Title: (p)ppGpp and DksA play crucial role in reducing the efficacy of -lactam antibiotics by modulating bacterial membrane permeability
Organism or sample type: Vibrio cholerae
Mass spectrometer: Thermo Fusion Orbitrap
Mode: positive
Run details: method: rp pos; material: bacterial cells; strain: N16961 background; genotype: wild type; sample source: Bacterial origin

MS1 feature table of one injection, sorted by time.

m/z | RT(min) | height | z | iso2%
609.657 | 4.37 | 2.3e4 | - | -
138.055 | 4.40 | 2.0e4 | - | -
192.138 | 4.40 | 1.2e4 | - | -
112.084 | 4.40 | 8.7e3 | - | -
117.989 | 4.40 | 8.0e3 | - | -
280.097 | 4.40 | 7.4e3 | - | -
215.139 | 4.46 | 4.3e4 | - | -
494.144 | 4.46 | 1.8e4 | - | -
344.145 | 4.46 | 1.1e4 | - | -
165.139 | 4.46 | 6.7e3 | - | -
208.003 | 4.49 | 8.1e3 | - | -
95.060 | 4.49 | 7.0e3 | - | -
100.076 | 4.52 | 2.2e4 | - | -
190.071 | 4.52 | 1.7e4 | - | -
164.136 | 4.52 | 8.2e3 | - | -
173.961 | 4.52 | 7.4e3 | - | -
212.053 | 4.54 | 4.5e4 | - | -
127.050 | 4.54 | 3.1e4 | - | -
181.071 | 4.54 | 1.4e4 | - | -
391.109 | 4.54 | 7.3e3 | - | -
403.230 | 4.57 | 3.6e4 | - | -
298.082 | 4.57 | 1.8e4 | - | -
100.039 | 4.57 | 9.4e3 | - | -
100.084 | 4.57 | 9.2e3 | - | -
179.107 | 4.57 | 7.1e3 | - | -
165.164 | 4.57 | 7.0e3 | - | -
246.145 | 4.60 | 2.1e4 | - | -
455.407 | 4.60 | 7.8e3 | - | -
107.049 | 4.60 | 7.6e3 | - | -
357.067 | 4.60 | 7.2e3 | - | -
237.183 | 4.60 | 6.8e3 | - | -
173.081 | 4.63 | 9.2e3 | - | -
223.097 | 4.63 | 7.2e3 | - | -
479.143 | 4.63 | 5.8e3 | - | -
318.202 | 4.66 | 2.9e4 | - | -
183.102 | 4.66 | 1.5e4 | - | -
193.121 | 4.66 | 9.8e3 | - | -
307.112 | 4.69 | 9.3e3 | - | -
356.069 | 4.69 | 9.2e3 | - | -
165.139 | 4.69 | 6.6e3 | - | -
259.227 | 4.72 | 9.6e3 | - | -
133.966 | 4.72 | 7.9e3 | - | -
239.095 | 4.72 | 6.5e3 | - | -
81.053 | 4.75 | 8.8e3 | - | -
468.102 | 4.75 | 7.5e3 | - | -
139.139 | 4.75 | 6.7e3 | - | -
113.023 | 4.75 | 6.6e3 | - | -
362.138 | 4.78 | 1.1e4 | - | -
225.185 | 4.78 | 9.7e3 | - | -
88.039 | 4.78 | 7.8e3 | - | -
271.033 | 4.81 | 4.0e4 | - | -
237.185 | 4.81 | 1.1e4 | - | -
181.002 | 4.81 | 1.1e4 | - | -
537.099 | 4.81 | 9.6e3 | - | -
211.206 | 4.81 | 7.8e3 | - | -
286.996 | 4.81 | 6.6e3 | - | -
474.118 | 4.84 | 3.3e4 | - | -
400.146 | 4.84 | 2.5e4 | - | -
125.133 | 4.84 | 6.6e3 | - | -
278.135 | 4.87 | 1.8e4 | - | -
164.980 | 4.87 | 1.5e4 | - | -
317.029 | 4.87 | 9.3e3 | - | -
189.112 | 4.87 | 6.8e3 | - | -
195.123 | 4.90 | 4.8e4 | - | -
398.131 | 4.90 | 2.9e4 | - | -
275.124 | 4.90 | 1.6e4 | - | -
141.066 | 4.90 | 1.1e4 | - | -
111.055 | 4.90 | 9.4e3 | - | -
253.253 | 4.90 | 8.8e3 | - | -
297.106 | 4.90 | 8.7e3 | - | -
193.121 | 4.90 | 7.9e3 | - | -
235.190 | 4.90 | 7.7e3 | - | -
226.098 | 4.90 | 7.5e3 | - | -
123.044 | 4.93 | 3.9e4 | - | -
274.176 | 4.93 | 3.1e4 | - | -
155.070 | 4.93 | 1.6e4 | - | -
183.101 | 4.93 | 1.5e4 | - | -
141.055 | 4.93 | 1.3e4 | - | -
392.288 | 4.93 | 7.5e3 | - | -
201.112 | 4.93 | 6.7e3 | - | -
267.059 | 4.96 | 1.0e4 | - | -
521.136 | 4.96 | 8.7e3 | - | -
255.195 | 4.96 | 8.5e3 | - | -
295.090 | 4.99 | 1.7e4 | - | -
256.235 | 4.99 | 1.6e4 | - | -
273.108 | 4.99 | 1.5e4 | - | -
290.135 | 4.99 | 1.3e4 | - | -
256.160 | 4.99 | 9.4e3 | - | -
203.107 | 4.99 | 8.3e3 | - | -
142.086 | 4.99 | 7.8e3 | - | -
141.091 | 5.02 | 2.5e4 | - | -
316.684 | 5.02 | 2.4e4 | - | -
546.241 | 5.02 | 2.4e4 | - | -
173.029 | 5.02 | 1.7e4 | - | -
185.042 | 5.02 | 1.4e4 | - | -
158.081 | 5.02 | 1.2e4 | - | -
318.166 | 5.05 | 3.4e4 | - | -
348.159 | 5.05 | 1.6e4 | - | -
145.086 | 5.05 | 8.8e3 | - | -
88.969 | 5.05 | 7.9e3 | - | -
394.347 | 5.05 | 7.0e3 | - | -
300.192 | 5.08 | 2.1e4 | - | -
332.182 | 5.08 | 2.0e4 | - | -
211.133 | 5.08 | 9.2e3 | - | -
348.140 | 5.14 | 9.0e3 | - | -
133.966 | 5.14 | 6.7e3 | - | -
141.091 | 5.17 | 2.7e4 | - | -
150.006 | 5.17 | 1.2e4 | - | -
315.155 | 5.19 | 1.7e4 | - | -
129.055 | 5.19 | 1.4e4 | - | -
174.128 | 5.19 | 1.0e4 | - | -
140.940 | 5.19 | 6.2e3 | - | -
175.036 | 5.22 | 7.3e3 | - | -
194.147 | 5.25 | 6.4e3 | - | -
161.981 | 5.28 | 3.0e4 | - | -
327.008 | 5.28 | 7.7e3 | - | -
221.170 | 5.31 | 3.7e4 | - | -
169.047 | 5.31 | 2.3e4 | - | -
129.054 | 5.31 | 1.4e4 | - | -
223.133 | 5.31 | 1.0e4 | - | -
150.058 | 5.31 | 6.4e3 | - | -
398.131 | 5.34 | 3.1e4 | - | -
345.043 | 5.34 | 1.4e4 | - | -
340.088 | 5.34 | 1.1e4 | - | -
203.016 | 5.34 | 1.1e4 | - | -
171.174 | 5.34 | 9.2e3 | - | -
243.196 | 5.34 | 8.3e3 | - | -
153.052 | 5.37 | 1.7e4 | - | -
163.148 | 5.37 | 8.7e3 | - | -
107.967 | 5.37 | 8.1e3 | - | -
191.164 | 5.37 | 6.3e3 | - | -
149.997 | 5.40 | 2.4e4 | - | -
164.136 | 5.40 | 1.1e4 | - | -
117.055 | 5.40 | 8.4e3 | - | -
205.012 | 5.40 | 8.3e3 | - | -
165.139 | 5.40 | 7.2e3 | - | -
125.133 | 5.40 | 7.0e3 | - | -
197.117 | 5.40 | 5.8e3 | - | -
357.067 | 5.40 | 5.6e3 | - | -
332.218 | 5.43 | 3.0e4 | - | -
181.083 | 5.43 | 1.3e4 | - | -
241.205 | 5.43 | 9.8e3 | - | -
215.201 | 5.43 | 6.7e3 | - | -
203.164 | 5.46 | 1.8e4 | - | -
252.189 | 5.46 | 7.3e3 | - | -
229.144 | 5.46 | 6.0e3 | - | -
98.060 | 5.46 | 5.8e3 | - | -
168.008 | 5.49 | 1.7e4 | - | -
129.054 | 5.49 | 1.4e4 | - | -
206.067 | 5.49 | 7.1e3 | - | -
140.952 | 5.49 | 6.9e3 | - | -
104.034 | 5.49 | 5.9e3 | - | -
318.166 | 5.52 | 2.6e4 | - | -
141.091 | 5.52 | 2.5e4 | - | -
161.012 | 5.52 | 2.0e4 | - | -
442.301 | 5.52 | 1.0e4 | - | -
227.175 | 5.55 | 4.7e4 | - | -
256.176 | 5.55 | 2.3e4 | - | -
280.994 | 5.55 | 1.0e4 | - | -
249.185 | 5.55 | 7.9e3 | - | -
165.091 | 5.58 | 2.1e4 | - | -
333.300 | 5.58 | 1.4e4 | - | -
173.079 | 5.58 | 9.8e3 | - | -
517.262 | 5.58 | 9.5e3 | - | -
227.237 | 5.58 | 6.8e3 | - | -
183.101 | 5.61 | 1.5e4 | - | -
305.252 | 5.61 | 8.1e3 | - | -
163.075 | 5.61 | 6.7e3 | - | -
242.220 | 5.61 | 6.1e3 | - | -
265.144 | 5.64 | 3.0e4 | - | -
256.093 | 5.64 | 2.7e4 | - | -
205.086 | 5.64 | 2.4e4 | - | -
463.146 | 5.64 | 2.2e4 | - | -
278.075 | 5.64 | 9.3e3 | - | -
133.966 | 5.64 | 7.7e3 | - | -
226.097 | 5.64 | 7.7e3 | - | -
208.003 | 5.64 | 6.4e3 | - | -
128.115 | 5.64 | 6.2e3 | - | -
224.067 | 5.64 | 6.1e3 | - | -
231.043 | 5.67 | 3.0e4 | - | -
164.977 | 5.67 | 1.3e4 | - | -
222.149 | 5.67 | 1.1e4 | - | -
103.039 | 5.67 | 8.8e3 | - | -
111.055 | 5.67 | 8.4e3 | - | -
392.288 | 5.67 | 8.4e3 | - | -
203.107 | 5.67 | 8.0e3 | - | -
223.097 | 5.67 | 7.8e3 | - | -
172.141 | 5.67 | 7.5e3 | - | -
171.063 | 5.70 | 2.8e4 | - | -
149.081 | 5.70 | 1.5e4 | - | -
116.017 | 5.70 | 1.1e4 | - | -
196.178 | 5.70 | 5.4e3 | - | -
196.004 | 5.73 | 3.6e4 | - | -
597.679 | 5.73 | 8.5e3 | - | -
160.097 | 5.75 | 1.3e4 | - | -
189.112 | 5.75 | 9.7e3 | - | -
253.253 | 5.75 | 9.4e3 | - | -
179.105 | 5.75 | 7.2e3 | - | -
257.211 | 5.78 | 7.5e3 | - | -
191.164 | 5.78 | 6.7e3 | - | -
217.143 | 5.78 | 6.3e3 | - | -
343.198 | 5.81 | 2.0e4 | - | -
129.054 | 5.81 | 1.2e4 | - | -
281.248 | 5.81 | 9.4e3 | - | -
316.133 | 5.81 | 7.6e3 | - | -
88.039 | 5.81 | 6.3e3 | - | -
243.232 | 5.81 | 6.2e3 | - | -
229.068 | 5.84 | 1.7e4 | - | -
175.096 | 5.84 | 8.4e3 | - | -
393.298 | 5.84 | 8.0e3 | - | -
314.208 | 5.87 | 3.6e4 | - | -
393.083 | 5.87 | 1.3e4 | - | -
123.044 | 5.87 | 6.5e3 | - | -
138.055 | 5.90 | 2.3e4 | - | -
128.071 | 5.90 | 1.4e4 | - | -
129.054 | 5.90 | 1.2e4 | - | -
88.969 | 5.90 | 9.8e3 | - | -
85.029 | 5.90 | 7.3e3 | - | -
130.159 | 5.93 | 2.1e4 | - | -
394.197 | 5.93 | 1.8e4 | - | -
217.107 | 5.93 | 1.3e4 | - | -
313.274 | 5.93 | 1.0e4 | - | -
225.147 | 5.93 | 7.3e3 | - | -
180.102 | 5.96 | 1.5e4 | - | -
136.105 | 5.96 | 7.5e3 | - | -
81.053 | 5.96 | 7.4e3 | - | -
394.347 | 5.96 | 6.0e3 | - | -
146.974 | 5.99 | 9.0e3 | - | -
316.133 | 5.99 | 8.1e3 | - | -
134.038 | 5.99 | 5.7e3 | - | -
241.180 | 6.02 | 8.0e3 | - | -
318.144 | 6.02 | 6.6e3 | - | -
81.017 | 6.02 | 5.3e3 | - | -
165.091 | 6.05 | 2.0e4 | - | -
305.269 | 6.05 | 1.0e4 | - | -
238.079 | 6.05 | 8.1e3 | - | -
187.169 | 6.05 | 6.9e3 | - | -
327.008 | 6.05 | 6.4e3 | - | -
283.175 | 6.08 | 4.8e4 | - | -
316.223 | 6.08 | 4.2e4 | - | -
141.091 | 6.08 | 2.4e4 | - | -
226.159 | 6.08 | 5.6e3 | - | -
181.029 | 6.11 | 4.1e4 | - | -
120.981 | 6.11 | 1.9e4 | - | -
230.139 | 6.11 | 8.7e3 | - | -
188.092 | 6.11 | 6.4e3 | - | -
280.097 | 6.14 | 8.0e3 | - | -
100.039 | 6.14 | 7.9e3 | - | -
224.067 | 6.14 | 7.3e3 | - | -
242.220 | 6.14 | 5.9e3 | - | -
153.034 | 6.17 | 4.3e4 | - | -
225.185 | 6.17 | 1.1e4 | - | -
207.211 | 6.17 | 6.4e3 | - | -
139.139 | 6.17 | 6.4e3 | - | -
336.192 | 6.20 | 3.4e4 | - | -
91.039 | 6.20 | 1.7e4 | - | -
208.178 | 6.20 | 9.8e3 | - | -
144.102 | 6.20 | 8.6e3 | - | -
394.347 | 6.20 | 7.9e3 | - | -
428.382 | 6.20 | 7.9e3 | - | -
251.201 | 6.20 | 6.5e3 | - | -
141.091 | 6.23 | 2.7e4 | - | -
215.089 | 6.23 | 2.1e4 | - | -
257.173 | 6.23 | 1.1e4 | - | -
172.141 | 6.23 | 7.7e3 | - | -
191.143 | 6.23 | 6.7e3 | - | -
368.082 | 6.26 | 3.3e4 | - | -
253.253 | 6.26 | 9.6e3 | - | -
141.055 | 6.28 | 9.3e3 | - | -
234.946 | 6.28 | 7.5e3 | - | -
318.144 | 6.28 | 6.3e3 | - | -
248.967 | 6.28 | 6.2e3 | - | -
255.172 | 6.31 | 1.4e4 | - | -
468.102 | 6.31 | 8.5e3 | - | -
194.147 | 6.31 | 8.4e3 | - | -
191.164 | 6.31 | 6.3e3 | - | -
158.126 | 6.34 | 8.9e3 | - | -
195.099 | 6.34 | 7.6e3 | - | -
332.280 | 6.34 | 6.7e3 | - | -
141.091 | 6.37 | 2.7e4 | - | -
135.023 | 6.37 | 1.9e4 | - | -
183.102 | 6.37 | 1.8e4 | - | -
217.143 | 6.37 | 5.6e3 | - | -
129.054 | 6.40 | 1.4e4 | - | -
177.007 | 6.40 | 1.2e4 | - | -
259.227 | 6.40 | 1.0e4 | - | -
153.054 | 6.40 | 7.1e3 | - | -
115.087 | 6.40 | 6.4e3 | - | -
365.709 | 6.43 | 3.1e4 | - | -
333.185 | 6.43 | 2.8e4 | - | -
143.082 | 6.43 | 1.1e4 | - | -
198.985 | 6.46 | 4.1e4 | - | -
177.164 | 6.46 | 1.9e4 | - | -
284.929 | 6.46 | 7.0e3 | - | -
302.144 | 6.46 | 6.1e3 | - | -
224.067 | 6.46 | 5.8e3 | - | -
299.126 | 6.49 | 1.0e4 | - | -
218.220 | 6.49 | 9.2e3 | - | -
259.190 | 6.49 | 8.7e3 | - | -
479.143 | 6.49 | 7.5e3 | - | -
273.095 | 6.52 | 3.4e4 | - | -
169.086 | 6.52 | 2.9e4 | - | -
268.139 | 6.52 | 2.2e4 | - | -
191.068 | 6.52 | 1.4e4 | - | -
198.037 | 6.52 | 8.5e3 | - | -
156.953 | 6.52 | 6.6e3 | - | -
172.097 | 6.55 | 7.5e3 | - | -
227.237 | 6.55 | 6.4e3 | - | -
306.243 | 6.55 | 5.4e3 | - | -
349.183 | 6.58 | 4.5e4 | - | -
327.201 | 6.58 | 3.5e4 | - | -
424.221 | 6.58 | 3.0e4 | - | -
227.938 | 6.58 | 6.8e3 | - | -
173.154 | 6.58 | 6.5e3 | - | -
359.211 | 6.58 | 5.7e3 | - | -
360.213 | 6.61 | 1.5e4 | - | -
255.196 | 6.61 | 8.4e3 | - | -
225.148 | 6.61 | 7.2e3 | - | -
175.096 | 6.61 | 6.9e3 | - | -
165.091 | 6.64 | 1.8e4 | - | -
98.060 | 6.64 | 6.3e3 | - | -
334.176 | 6.67 | 3.7e4 | - | -
218.183 | 6.67 | 8.8e3 | - | -
173.961 | 6.70 | 6.4e3 | - | -
473.225 | 6.73 | 2.5e4 | - | -
116.107 | 6.73 | 1.6e4 | - | -
129.054 | 6.73 | 1.3e4 | - | -
183.063 | 6.73 | 1.1e4 | - | -
455.407 | 6.73 | 8.9e3 | - | -
225.185 | 6.73 | 8.4e3 | - | -
235.190 | 6.73 | 8.3e3 | - | -
193.122 | 6.73 | 8.1e3 | - | -
117.074 | 6.73 | 7.0e3 | - | -
143.070 | 6.76 | 3.8e4 | - | -
185.078 | 6.76 | 2.7e4 | - | -
141.091 | 6.76 | 2.6e4 | - | -
195.123 | 6.76 | 1.2e4 | - | -
163.097 | 6.76 | 1.2e4 | - | -
187.096 | 6.76 | 1.1e4 | - | -
81.017 | 6.76 | 6.9e3 | - | -
392.185 | 6.79 | 2.3e4 | - | -
165.052 | 6.79 | 1.4e4 | - | -
86.097 | 6.79 | 7.1e3 | - | -
142.086 | 6.79 | 5.3e3 | - | -
171.099 | 6.81 | 2.0e4 | - | -
208.178 | 6.81 | 7.3e3 | - | -
394.347 | 6.81 | 6.1e3 | - | -
428.382 | 6.81 | 6.1e3 | - | -
110.060 | 6.81 | 5.8e3 | - | -
392.218 | 6.84 | 2.5e4 | - | -
302.208 | 6.84 | 1.2e4 | - | -
153.053 | 6.84 | 9.2e3 | - | -
136.105 | 6.84 | 7.2e3 | - | -
175.036 | 6.84 | 7.1e3 | - | -
125.060 | 6.87 | 3.2e4 | - | -
206.067 | 6.87 | 7.0e3 | - | -
346.197 | 6.90 | 2.3e4 | - | -
307.112 | 6.90 | 9.3e3 | - | -
225.147 | 6.90 | 6.5e3 | - | -
211.206 | 6.90 | 6.3e3 | - | -
225.182 | 6.93 | 1.5e4 | - | -
141.091 | 6.96 | 3.0e4 | - | -
173.081 | 6.96 | 1.8e4 | - | -
157.026 | 6.96 | 1.4e4 | - | -
195.063 | 6.96 | 1.4e4 | - | -
318.144 | 6.96 | 7.6e3 | - | -
223.096 | 6.96 | 7.4e3 | - | -
242.220 | 6.96 | 6.8e3 | - | -
371.228 | 6.99 | 3.7e4 | - | -
135.044 | 6.99 | 3.2e4 | - | -
327.008 | 6.99 | 6.2e3 | - | -
88.039 | 6.99 | 6.1e3 | - | -
195.123 | 7.02 | 1.4e4 | - | -
129.054 | 7.02 | 1.2e4 | - | -
142.949 | 7.02 | 9.2e3 | - | -
95.060 | 7.02 | 8.2e3 | - | -
163.075 | 7.02 | 6.6e3 | - | -
173.154 | 7.02 | 6.2e3 | - | -
105.073 | 7.02 | 5.9e3 | - | -
100.039 | 7.02 | 5.7e3 | - | -
317.121 | 7.05 | 3.6e4 | - | -
77.060 | 7.05 | 8.2e3 | - | -
521.137 | 7.05 | 7.3e3 | - | -
153.053 | 7.05 | 5.5e3 | - | -
88.084 | 7.08 | 1.2e4 | - | -
167.070 | 7.08 | 6.4e3 | - | -
142.035 | 7.08 | 6.4e3 | - | -
501.253 | 7.11 | 2.7e4 | - | -
86.060 | 7.11 | 1.7e4 | - | -
175.073 | 7.11 | 7.0e3 | - | -
362.241 | 7.14 | 3.3e4 | - | -
209.115 | 7.14 | 1.6e4 | - | -
167.068 | 7.14 | 1.3e4 | - | -
145.086 | 7.14 | 1.2e4 | - | -
313.214 | 7.14 | 6.3e3 | - | -
103.006 | 7.14 | 6.2e3 | - | -
171.102 | 7.17 | 2.0e4 | - | -
226.159 | 7.17 | 7.9e3 | - | -
111.055 | 7.17 | 5.8e3 | - | -
382.195 | 7.20 | 3.8e4 | - | -
